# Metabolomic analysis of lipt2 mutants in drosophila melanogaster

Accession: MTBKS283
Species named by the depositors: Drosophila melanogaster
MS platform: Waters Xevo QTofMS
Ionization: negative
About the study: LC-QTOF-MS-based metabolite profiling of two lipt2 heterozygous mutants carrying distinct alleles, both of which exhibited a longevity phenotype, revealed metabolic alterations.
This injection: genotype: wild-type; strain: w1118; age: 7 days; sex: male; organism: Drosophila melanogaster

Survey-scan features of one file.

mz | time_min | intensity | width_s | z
125.046 | 15.27 | 1.1e1 | 6 | -
102.031 | 15.27 | 4.1e0 | 4 | -
115.041 | 15.28 | 6.1e0 | 11 | -
157.086 | 15.28 | 6.1e0 | 7 | -
113.988 | 15.29 | 6.1e0 | 5 | -
841.512 | 15.29 | 3.0e0 | 5 | -
105.023 | 15.30 | 1.3e1 | 5 | -
84.991 | 15.30 | 9.0e0 | 6 | -
96.968 | 15.30 | 5.5e0 | 5 | -
567.441 | 15.32 | 1.4e1 | 5 | -
282.256 | 15.32 | 9.1e0 | 12 | -
129.976 | 15.32 | 8.1e0 | 8 | -
506.354 | 15.33 | 1.0e1 | 5 | -
351.247 | 15.33 | 8.9e0 | 6 | -
515.382 | 15.33 | 8.1e0 | 6 | -
707.316 | 15.33 | 3.0e0 | 4 | -
128.003 | 15.34 | 1.4e1 | 10 | -
509.826 | 15.34 | 2.0e0 | 4 | -
83.015 | 15.34 | 2.0e0 | 5 | -
323.223 | 15.35 | 8.1e0 | 4 | -
111.026 | 15.35 | 6.1e0 | 7 | -
522.405 | 15.35 | 4.1e0 | 7 | -
816.503 | 15.36 | 1.4e1 | 4 | -
621.452 | 15.36 | 1.1e1 | 3 | -
262.980 | 15.36 | 9.1e0 | 6 | -
276.990 | 15.36 | 6.1e0 | 4 | -
839.572 | 15.37 | 1.6e1 | 4 | -
180.971 | 15.37 | 1.5e1 | 8 | -
351.257 | 15.37 | 1.1e1 | 6 | -
212.987 | 15.39 | 7.1e0 | 13 | -
521.376 | 15.40 | 1.3e1 | 6 | -
125.040 | 15.40 | 6.8e0 | 6 | -
182.990 | 15.41 | 9.1e0 | 6 | -
613.472 | 15.41 | 5.1e0 | 6 | -
778.564 | 15.43 | 3.7e0 | 7 | -
123.009 | 15.43 | 3.0e0 | 6 | -
94.981 | 15.44 | 3.0e0 | 7 | -
90.027 | 15.44 | 2.0e0 | 6 | -
795.491 | 15.46 | 3.3e0 | 7 | -
460.337 | 15.47 | 8.1e0 | 3 | -
60.016 | 15.47 | 6.1e0 | 10 | -
105.018 | 15.48 | 9.1e0 | 8 | -
115.074 | 15.48 | 3.0e0 | 6 | -
461.347 | 15.49 | 8.1e0 | 4 | -
277.216 | 15.49 | 8.1e0 | 4 | -
137.035 | 15.50 | 5.1e0 | 8 | -
700.503 | 15.54 | 1.3e1 | 6 | -
96.958 | 15.54 | 3.0e0 | 5 | -
309.023 | 15.56 | 6.4e0 | 5 | -
387.115 | 15.56 | 6.1e0 | 7 | -
403.270 | 15.56 | 5.1e0 | 6 | -
818.519 | 15.56 | 3.6e0 | 6 | -
75.011 | 15.57 | 8.7e0 | 4 | -
116.037 | 15.57 | 2.0e0 | 4 | -
168.990 | 15.58 | 1.1e1 | 4 | -
125.041 | 15.58 | 7.8e0 | 7 | -
115.921 | 15.58 | 7.1e0 | 4 | -
391.292 | 15.58 | 5.1e0 | 4 | -
339.231 | 15.60 | 1.5e1 | 6 | -
685.538 | 15.60 | 1.1e1 | 6 | -
262.974 | 15.60 | 1.0e1 | 6 | -
330.975 | 15.60 | 8.1e0 | 4 | -
656.503 | 15.60 | 6.1e0 | 5 | -
308.226 | 15.60 | 3.0e0 | 4 | -
82.947 | 15.61 | 5.1e0 | 4 | -
116.973 | 15.61 | 3.8e0 | 8 | -
342.233 | 15.61 | 2.0e0 | 9 | -
684.508 | 15.62 | 1.0e1 | 5 | -
858.549 | 15.62 | 9.1e0 | 5 | -
690.485 | 15.63 | 1.0e1 | 6 | -
143.103 | 15.63 | 5.1e0 | 9 | -
128.002 | 15.64 | 1.6e1 | 6 | -
683.529 | 15.64 | 1.5e1 | 6 | -
307.011 | 15.64 | 9.1e0 | 6 | -
800.532 | 15.64 | 3.0e0 | 6 | -
277.218 | 15.65 | 7.1e0 | 6 | -
276.997 | 15.65 | 7.1e0 | 5 | -
819.587 | 15.65 | 5.1e0 | 6 | -
161.041 | 15.67 | 2.0e0 | 6 | -
180.975 | 15.68 | 1.2e1 | 3 | -
84.993 | 15.68 | 5.1e0 | 6 | -
898.600 | 15.69 | 6.1e0 | 4 | -
60.022 | 15.70 | 6.1e0 | 4 | -
168.988 | 15.71 | 9.1e0 | 6 | -
790.543 | 15.71 | 7.1e0 | 5 | -
75.012 | 15.72 | 3.0e0 | 4 | -
351.252 | 15.74 | 5.1e0 | 4 | -
197.007 | 15.75 | 1.4e1 | 8 | -
105.016 | 15.75 | 1.1e1 | 11 | -
227.204 | 15.75 | 8.1e0 | 6 | -
609.478 | 15.76 | 1.4e1 | 4 | 1
143.111 | 15.76 | 8.6e0 | 13 | -
134.046 | 15.76 | 3.0e0 | 6 | -
702.498 | 15.77 | 6.1e0 | 6 | -
115.081 | 15.77 | 6.0e0 | 6 | -
68.993 | 15.77 | 4.1e0 | 6 | -
182.989 | 15.78 | 1.2e1 | 3 | -
451.342 | 15.78 | 1.0e1 | 8 | -
111.030 | 15.78 | 6.1e0 | 10 | -
157.001 | 15.79 | 8.2e0 | 5 | -
285.844 | 15.79 | 4.1e0 | 3 | -
114.064 | 15.79 | 3.6e0 | 8 | -
351.257 | 15.81 | 1.0e1 | 6 | -
227.211 | 15.81 | 7.1e0 | 5 | -
635.487 | 15.82 | 1.5e1 | 4 | -
125.045 | 15.82 | 9.1e0 | 9 | -
157.089 | 15.82 | 8.1e0 | 4 | -
277.223 | 15.82 | 8.1e0 | 5 | -
285.273 | 15.82 | 5.7e0 | 7 | -
101.026 | 15.82 | 3.0e0 | 15 | -
253.074 | 15.82 | 3.0e0 | 4 | -
142.439 | 15.82 | 2.0e0 | 4 | -
280.242 | 15.83 | 1.5e1 | 7 | -
129.006 | 15.83 | 7.8e0 | 4 | -
134.051 | 15.84 | 6.1e0 | 7 | -
60.016 | 15.84 | 4.1e0 | 5 | -
289.004 | 15.84 | 3.0e0 | 5 | -
342.244 | 15.84 | 2.0e0 | 8 | -
61.016 | 15.84 | 2.0e0 | 4 | -
102.931 | 15.85 | 7.7e0 | 8 | -
82.945 | 15.85 | 4.1e0 | 13 | -
181.082 | 15.85 | 3.0e0 | 5 | -
711.546 | 15.86 | 1.5e1 | 6 | -
726.538 | 15.86 | 1.1e1 | 11 | -
173.110 | 15.86 | 3.0e0 | 5 | -
223.023 | 15.88 | 1.6e1 | 8 | -
98.939 | 15.88 | 1.4e1 | 7 | -
465.361 | 15.88 | 1.2e1 | 4 | -
129.975 | 15.88 | 9.1e0 | 4 | -
118.990 | 15.88 | 6.1e0 | 5 | -
166.991 | 15.88 | 5.1e0 | 8 | -
684.544 | 15.88 | 5.1e0 | 7 | -
157.128 | 15.88 | 5.1e0 | 7 | -
661.510 | 15.89 | 1.1e1 | 4 | -
132.942 | 15.89 | 9.7e0 | 6 | -
282.252 | 15.89 | 6.8e0 | 7 | -
104.950 | 15.89 | 3.0e0 | 10 | -
479.357 | 15.90 | 1.5e1 | 10 | 1
307.233 | 15.90 | 1.2e1 | 5 | -
384.955 | 15.90 | 1.1e1 | 7 | -
142.979 | 15.90 | 1.1e1 | 7 | -
182.997 | 15.90 | 8.1e0 | 6 | -
200.177 | 15.90 | 4.1e0 | 7 | -
508.995 | 15.90 | 2.0e0 | 8 | -
194.989 | 15.91 | 1.6e1 | 2 | -
115.077 | 15.91 | 6.1e0 | 8 | -
97.009 | 15.91 | 4.6e0 | 5 | -
604.896 | 15.91 | 3.0e0 | 6 | -
873.591 | 15.92 | 1.2e1 | 8 | -
330.967 | 15.92 | 6.1e0 | 4 | -
113.990 | 15.95 | 1.3e1 | 11 | -
309.017 | 15.95 | 1.1e1 | 10 | -
127.212 | 15.95 | 3.0e0 | 8 | -
329.272 | 15.96 | 1.0e1 | 6 | -
785.500 | 15.96 | 9.1e0 | 4 | -
479.365 | 15.96 | 9.1e0 | 6 | -
121.030 | 15.97 | 7.1e0 | 3 | -
128.043 | 15.98 | 7.3e0 | 6 | -
811.533 | 15.99 | 1.1e1 | 4 | -
84.992 | 16.00 | 7.0e0 | 22 | -
111.025 | 16.00 | 6.1e0 | 6 | -
316.946 | 16.02 | 1.3e1 | 6 | -
898.589 | 16.02 | 1.0e1 | 4 | -
812.551 | 16.02 | 5.0e0 | 6 | -
507.353 | 16.03 | 8.7e0 | 6 | -
105.022 | 16.03 | 8.5e0 | 10 | -
129.972 | 16.03 | 8.1e0 | 6 | -
115.036 | 16.03 | 6.1e0 | 5 | -
227.204 | 16.04 | 9.1e0 | 6 | -
344.980 | 16.04 | 7.1e0 | 10 | -
143.019 | 16.04 | 7.1e0 | 7 | -
60.015 | 16.04 | 6.1e0 | 4 | -
200.176 | 16.05 | 1.0e1 | 6 | -
125.042 | 16.05 | 8.8e0 | 15 | -
879.570 | 16.05 | 3.0e0 | 6 | -
157.005 | 16.06 | 8.1e0 | 6 | -
134.045 | 16.07 | 7.1e0 | 6 | -
451.355 | 16.09 | 1.0e1 | 13 | -
301.242 | 16.09 | 8.1e0 | 11 | -
121.027 | 16.09 | 6.8e0 | 4 | -
241.214 | 16.09 | 3.0e0 | 2 | -
68.998 | 16.10 | 5.1e0 | 3 | -
288.982 | 16.10 | 4.1e0 | 4 | -
323.219 | 16.11 | 1.2e1 | 3 | -
700.520 | 16.11 | 1.1e1 | 5 | -
341.107 | 16.11 | 7.5e0 | 8 | -
114.982 | 16.11 | 6.1e0 | 4 | -
816.560 | 16.11 | 6.1e0 | 5 | -
116.973 | 16.11 | 4.1e0 | 6 | -
249.969 | 16.11 | 2.0e0 | 8 | -
330.962 | 16.12 | 8.1e0 | 4 | -
341.116 | 16.12 | 5.1e0 | 7 | -
94.978 | 16.12 | 4.1e0 | 7 | -
113.989 | 16.13 | 1.6e1 | 6 | -
102.934 | 16.13 | 1.5e1 | 4 | -
230.870 | 16.13 | 1.1e1 | 6 | -
451.344 | 16.13 | 1.0e1 | 6 | -
592.281 | 16.13 | 9.1e0 | 13 | -
60.015 | 16.13 | 8.1e0 | 4 | -
620.968 | 16.13 | 2.0e0 | 6 | -
